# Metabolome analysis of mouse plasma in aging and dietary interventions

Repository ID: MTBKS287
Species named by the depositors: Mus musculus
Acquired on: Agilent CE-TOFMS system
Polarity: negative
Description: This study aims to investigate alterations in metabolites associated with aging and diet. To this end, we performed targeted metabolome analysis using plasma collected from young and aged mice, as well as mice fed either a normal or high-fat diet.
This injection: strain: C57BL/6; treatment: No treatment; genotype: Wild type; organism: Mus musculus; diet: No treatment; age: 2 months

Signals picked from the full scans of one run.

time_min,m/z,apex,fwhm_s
7.43,61.374,1.9e3,6
7.46,58.947,4.4e3,5
7.46,137.045,1.8e3,23
7.47,61.173,2.3e3,8
7.47,118.339,2.0e3,6
7.48,60.168,6.7e3,15
7.48,92.215,4.4e3,7
7.49,59.984,1.5e4,5
7.49,60.150,6.7e3,5
7.49,60.484,4.1e3,9
7.49,60.624,3.3e3,5
7.49,118.188,2.1e3,12
7.49,61.483,1.7e3,7
7.50,118.131,2.0e3,9
7.52,58.942,4.5e3,6
7.52,98.965,4.4e3,9
7.52,120.672,3.2e3,4
7.52,120.794,2.7e3,4
7.52,118.087,1.8e3,7
7.52,106.019,1.6e3,8
7.53,120.768,2.8e3,9
7.53,121.229,2.2e3,7
7.53,150.050,1.6e3,20
7.56,119.990,6.2e3,5
7.56,118.466,1.8e3,4
7.56,118.681,1.7e3,5
7.56,118.909,1.5e3,4
7.57,58.547,3.0e3,6
7.57,103.006,1.5e3,9
7.58,120.449,4.2e3,7
7.58,60.520,3.8e3,7
7.58,92.595,1.5e3,5
7.59,120.353,4.7e3,6
7.59,118.859,1.5e3,5
7.62,92.215,4.2e3,7
7.62,60.964,2.3e3,7
7.62,124.037,2.2e3,75
7.63,59.942,7.2e3,5
7.63,61.574,1.6e3,3
7.63,121.844,1.5e3,9
7.65,120.192,7.2e3,5
7.66,60.271,5.5e3,5
7.66,60.565,3.7e3,5
7.66,61.684,1.5e3,5
7.67,59.915,7.7e3,8
7.67,92.164,5.0e3,7
7.68,58.768,4.0e3,5
7.68,118.327,2.0e3,8
7.68,118.935,1.7e3,7
7.69,91.039,2.9e3,3
7.69,77.024,2.1e3,9
7.69,129.001,1.6e3,8
7.69,61.693,1.5e3,6
7.70,120.627,3.3e3,5
7.72,96.976,1.5e4,44
7.72,119.938,6.8e3,7
7.73,92.349,2.8e3,9
7.76,58.804,4.2e3,7
7.76,118.421,1.9e3,6
7.77,59.632,1.4e4,5
7.77,60.728,3.1e3,5
7.77,118.611,1.6e3,7
7.77,118.871,1.5e3,6
7.78,60.186,6.7e3,56
7.78,120.340,4.9e3,7
7.78,58.759,4.3e3,7
7.79,120.423,4.2e3,6
7.79,61.191,2.3e3,7
7.79,61.273,2.1e3,7
7.81,59.984,1.6e4,14
7.81,92.215,4.5e3,16
7.81,58.724,4.1e3,5
7.81,60.737,3.0e3,11
7.81,121.684,1.5e3,8
7.83,120.270,5.4e3,5
7.83,89.998,4.6e3,35
7.83,58.857,4.1e3,6
7.85,92.143,1.1e4,8
7.85,129.001,1.9e3,6
7.86,121.472,1.8e3,9
7.88,121.164,2.4e3,5
7.88,118.719,1.6e3,6
7.89,119.747,9.8e3,6
7.89,61.730,1.5e3,8
7.91,60.090,9.8e3,3
7.91,61.114,2.5e3,5
7.91,118.985,1.6e3,3
7.93,60.168,6.9e3,29
7.93,118.668,1.6e3,8
7.95,60.203,6.5e3,9
7.95,106.022,1.8e3,42
7.96,61.574,1.7e3,6
7.96,150.050,1.5e3,22
7.97,60.955,2.5e3,7
7.98,62.050,1.5e3,7
8.00,58.728,4.1e3,5
8.00,58.831,4.1e3,3
8.00,118.352,1.8e3,6
8.00,118.795,1.6e3,11
8.01,59.816,9.0e3,7
8.01,120.175,7.2e3,10
8.01,194.989,2.0e3,4
8.01,118.428,1.9e3,5
8.03,128.996,2.2e3,47
8.05,120.525,3.6e3,5
8.05,61.114,2.7e3,5
8.06,58.573,3.4e3,7
8.06,120.806,2.7e3,9
8.06,61.547,1.6e3,7
8.08,194.985,2.1e3,14
8.09,120.884,2.6e3,6
8.09,61.192,2.2e3,4
8.10,60.402,4.5e3,7
8.10,61.556,1.7e3,6
8.10,73.029,1.6e3,11
8.11,60.213,6.2e3,5
8.11,120.704,3.1e3,7
8.11,62.025,2.1e3,15
8.11,91.041,1.5e3,9
8.11,121.575,1.5e3,5
8.12,119.531,1.5e4,8
8.12,119.569,1.4e4,5
8.12,61.265,2.0e3,6
8.13,59.856,8.8e3,7
8.15,59.807,9.2e3,9
8.15,61.401,1.9e3,5
8.16,60.150,6.9e3,5
8.16,58.724,3.9e3,6
8.17,60.964,2.5e3,7
8.17,121.537,1.6e3,5
8.18,119.977,6.0e3,7
8.18,61.602,1.6e3,5
8.19,61.219,2.1e3,5
8.19,73.029,1.6e3,10
8.20,118.827,1.5e3,7
8.21,92.134,1.1e4,13
8.21,60.118,8.1e3,7
8.21,92.215,4.2e3,35
8.21,62.030,2.0e3,8
8.21,118.935,1.7e3,8
8.24,119.481,1.7e4,3
8.24,60.149,7.0e3,8
8.24,120.359,4.3e3,5
8.24,60.873,2.4e3,5
8.25,58.849,4.2e3,8
8.25,58.644,3.7e3,9
8.25,121.396,1.8e3,8
8.26,118.295,1.7e3,4
8.27,59.865,8.4e3,5
8.27,120.175,6.8e3,3
8.27,119.990,5.9e3,4
8.28,60.167,6.6e3,5
8.28,61.383,1.8e3,6
8.29,61.282,2.1e3,5
8.29,118.548,1.8e3,5
8.30,59.984,1.5e4,13
8.30,61.091,2.8e3,7
8.30,61.565,1.6e3,10
8.30,72.993,1.5e3,12
8.32,58.862,4.2e3,6
8.32,61.547,1.5e3,5
8.34,118.465,1.8e3,9
8.34,194.990,1.7e3,7
8.34,118.681,1.5e3,6
8.35,61.201,2.2e3,5
8.36,58.746,3.9e3,5
8.37,60.411,4.4e3,5
8.38,60.213,6.0e3,8
8.38,60.706,3.1e3,4
8.38,121.678,1.5e3,5
8.39,118.080,1.8e3,5
8.41,96.977,1.5e4,5
8.41,60.090,9.8e3,20
8.41,118.453,1.8e3,5
8.42,92.134,1.0e4,7
8.42,92.293,3.2e3,7
8.42,61.396,1.8e3,4
8.44,118.231,1.9e3,4
8.44,61.593,1.5e3,3
8.45,121.139,2.5e3,6
8.45,120.845,2.5e3,4
8.46,120.205,6.5e3,9
8.46,119.970,5.9e3,3
8.47,59.744,1.1e4,5
8.47,62.025,2.0e3,11
8.47,121.402,1.9e3,5
8.47,61.501,1.7e3,6
8.49,655.988,1.6e3,84
8.50,80.977,2.8e3,67
8.51,58.644,3.7e3,7
8.52,121.574,1.7e3,6
8.52,150.050,1.6e3,23
8.52,61.789,1.5e3,4
8.55,120.500,3.6e3,7
8.55,118.745,1.6e3,4
8.56,119.531,1.5e4,8
8.56,120.360,4.3e3,3
8.56,58.613,3.7e3,5
8.56,60.719,2.9e3,5
8.56,61.114,2.5e3,7
8.56,58.489,2.2e3,11
8.57,119.957,6.2e3,7
8.57,61.278,1.9e3,6
8.58,120.404,4.1e3,7
8.58,61.337,1.9e3,9
8.58,61.643,1.5e3,6
8.59,59.569,1.7e4,6
8.59,59.984,1.5e4,18
8.59,120.653,2.9e3,5
8.59,118.428,1.7e3,5
8.61,120.512,3.5e3,5
8.61,120.935,2.3e3,5
8.62,58.938,4.5e3,3
8.62,72.992,1.7e3,17
8.64,60.588,3.4e3,5
8.66,120.206,6.2e3,5
8.66,137.045,1.5e3,19
8.67,96.972,1.5e4,17
8.67,60.674,3.3e3,4
8.68,118.744,1.5e3,6
8.69,118.675,1.8e3,5
8.69,73.030,1.6e3,8
8.70,120.999,2.1e3,9
8.70,118.339,1.8e3,5
8.71,119.964,6.1e3,7
8.73,121.203,2.0e3,5
8.73,61.328,1.9e3,5
8.74,128.997,2.1e3,23
8.78,58.662,3.8e3,6
8.78,60.511,3.6e3,5
8.78,120.513,3.5e3,5
8.78,58.608,3.4e3,9
8.78,120.653,3.0e3,3
8.78,121.504,1.8e3,5
8.79,120.213,5.4e3,5
8.80,59.981,1.5e4,5
8.80,59.763,1.1e4,9
8.80,120.474,3.7e3,6
8.80,58.529,2.5e3,5
8.83,60.647,3.2e3,8
8.84,67.969,1.0e4,51
8.84,60.864,2.7e3,5
8.84,60.928,2.3e3,5
8.85,72.995,1.9e3,16
8.86,92.566,1.6e3,5
8.87,60.960,2.4e3,4
8.88,122.048,2.7e3,5
8.89,74.940,1.2e4,2
8.89,69.963,5.1e3,27
8.90,683.011,2.3e3,3
8.90,61.264,2.0e3,5
8.91,59.984,1.6e4,11
8.91,92.343,3.1e3,4
8.91,121.293,1.9e3,4
8.93,61.246,2.3e3,11
8.93,92.527,2.0e3,8
8.94,59.847,8.9e3,7
8.94,89.995,4.7e3,11
8.94,61.292,2.1e3,5
8.95,92.215,4.1e3,20
8.95,61.405,1.8e3,5
8.96,58.902,3.8e3,5
8.96,120.615,3.3e3,5
8.96,144.992,3.0e3,5
8.96,124.037,2.0e3,17
8.96,106.019,2.0e3,7
8.96,152.061,1.7e3,67
8.96,61.702,1.5e3,4
8.97,92.144,1.1e4,21
8.98,118.586,1.8e3,9
8.99,60.122,8.7e3,8
8.99,60.330,5.1e3,5
8.99,118.187,2.1e3,6
8.99,61.287,2.0e3,3
8.99,92.572,1.8e3,5
9.01,60.262,5.9e3,6
9.01,110.973,5.3e3,8
9.01,208.942,1.7e3,7
9.03,60.090,1.0e4,9
9.03,60.168,6.9e3,18
9.03,121.331,1.9e3,3
9.04,124.956,3.2e3,8
9.04,121.203,2.2e3,3
9.04,206.923,1.5e3,6
9.05,92.405,2.4e3,9
9.05,79.957,2.4e3,6
9.05,118.890,1.6e3,4
9.06,120.666,3.2e3,5
9.06,118.301,2.0e3,7
9.06,118.929,1.8e3,11
9.07,98.958,6.5e3,5
9.07,120.308,4.9e3,5
9.07,60.701,3.3e3,6
9.07,120.845,2.5e3,11
9.08,60.737,3.0e3,6
9.09,58.573,3.1e3,5
9.09,61.652,1.6e3,6
9.10,59.915,7.7e3,8
9.10,119.977,6.5e3,6
9.10,120.474,4.1e3,8
9.10,118.219,2.1e3,9
9.10,118.276,2.0e3,9
9.10,66.000,1.5e3,8
9.11,60.186,6.7e3,12
9.11,121.421,1.8e3,6
9.13,118.364,2.0e3,7
9.14,58.773,4.2e3,9
9.16,60.090,1.0e4,5
9.16,58.938,4.5e3,5
9.16,58.528,2.8e3,6
9.18,91.038,2.0e3,5
9.18,150.050,1.6e3,11
9.19,59.984,1.6e4,29
9.19,92.148,1.1e4,9
9.19,60.774,3.0e3,7
9.19,62.028,2.6e3,7
9.20,92.164,5.1e3,6
9.21,59.942,7.8e3,7
9.21,92.567,1.6e3,3
9.23,58.875,4.2e3,4
9.23,60.565,3.7e3,9
9.23,61.091,3.2e3,16
9.23,118.535,1.9e3,5
9.23,155.001,1.7e3,57
9.24,60.330,5.2e3,3
9.24,106.019,1.8e3,8
9.24,61.565,1.6e3,5
9.25,121.331,2.0e3,7
9.26,92.134,1.1e4,6
9.27,144.992,3.0e3,15
9.29,118.250,2.1e3,7
9.30,60.683,3.3e3,7
9.30,60.710,3.1e3,6
9.33,120.175,7.3e3,9
9.33,60.186,6.6e3,9
9.33,60.651,3.3e3,5
9.33,60.874,2.8e3,7
9.33,118.377,2.0e3,7
9.35,60.312,5.2e3,4
9.35,123.991,2.0e3,13
9.37,118.567,1.8e3,10
9.37,61.565,1.8e3,9
9.37,121.613,1.6e3,4
9.38,120.525,4.0e3,5
9.39,294.977,2.1e3,4
9.39,91.036,1.9e3,11
9.40,60.434,4.4e3,6
9.40,60.484,4.1e3,6
9.40,60.865,2.6e3,9
9.40,118.928,1.7e3,11
9.42,119.938,7.0e3,9
9.43,61.237,2.3e3,7
9.43,62.033,2.2e3,9
9.43,137.045,1.9e3,19
9.44,92.144,1.1e4,6
9.44,92.338,2.9e3,4
9.44,61.192,2.4e3,11
9.45,60.090,1.0e4,16
9.45,60.529,3.9e3,9
9.45,72.994,1.6e3,76
9.47,60.375,4.9e3,5
9.47,94.989,2.6e3,22
9.47,61.255,2.3e3,7
9.47,118.466,1.9e3,6
9.48,119.990,6.2e3,4
9.48,106.022,1.9e3,98
9.48,61.538,1.8e3,6
9.49,121.396,1.9e3,7
9.50,60.186,6.5e3,6
9.50,294.977,2.2e3,5
9.50,118.719,1.6e3,8
9.53,59.981,1.6e4,24
9.53,58.938,4.5e3,3
9.53,61.173,2.4e3,8
9.54,92.326,3.3e3,6
9.55,61.365,1.9e3,5
9.56,59.857,9.0e3,5
9.56,61.510,1.7e3,7
9.57,60.701,3.1e3,13
9.57,61.091,3.1e3,4
9.57,121.447,1.7e3,7
9.58,58.746,4.2e3,5
9.58,77.025,2.0e3,7
9.58,118.402,1.9e3,7
9.59,60.565,3.6e3,8
9.59,121.523,1.8e3,5
9.60,120.442,4.2e3,4
9.62,58.662,3.9e3,7
9.64,60.570,3.6e3,7
9.64,121.472,1.8e3,7
9.65,152.061,1.7e3,46
9.66,61.401,1.9e3,4
9.67,60.090,1.0e4,21
9.67,118.573,1.9e3,7
9.67,150.050,1.5e3,6
9.69,120.270,5.3e3,9
9.69,120.359,4.7e3,8
9.69,58.835,4.2e3,6
9.69,121.678,1.6e3,9
9.70,92.293,3.1e3,8
